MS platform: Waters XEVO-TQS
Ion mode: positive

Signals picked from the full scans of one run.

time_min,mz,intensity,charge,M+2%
18.33,363.315,7.1e6,-,-
18.35,531.258,2.0e7,-,-
18.35,531.386,2.0e7,-,-
18.35,531.578,1.3e7,-,-
18.35,371.127,8.4e6,-,-
18.35,503.407,6.9e6,-,-
18.35,128.819,6.6e6,-,-
18.35,748.870,6.2e6,-,-
18.36,531.322,1.9e7,-,-
18.36,164.809,1.8e7,-,-
18.36,165.001,1.7e7,-,-
18.36,164.745,1.7e7,-,-
18.36,531.514,1.4e7,-,-
18.36,531.770,8.8e6,-,-
18.36,385.470,7.4e6,-,-
18.36,748.934,7.1e6,-,-
18.36,408.968,6.4e6,-,-
18.36,753.608,6.0e6,-,-
18.38,531.194,2.0e7,-,-
18.38,165.258,1.1e7,-,-
18.38,531.706,9.2e6,-,-
18.38,531.834,8.7e6,-,-
18.38,385.598,7.5e6,-,-
18.38,397.443,7.5e6,-,-
18.38,413.130,6.7e6,-,-
18.38,531.962,6.6e6,-,-
18.38,531.898,6.5e6,-,-
18.40,674.414,2.2e7,-,-
18.40,674.221,2.2e7,-,-
18.40,674.285,2.1e7,-,-
18.40,674.349,2.0e7,-,-
18.40,679.215,2.0e7,-,-
18.40,674.093,1.8e7,-,-
18.40,674.541,1.8e7,-,-
18.40,679.151,1.7e7,-,-
18.40,164.617,1.6e7,-,-
18.40,679.279,1.6e7,-,-
18.40,679.343,1.5e7,-,-
18.40,674.734,1.4e7,-,-
18.40,679.087,1.3e7,-,-
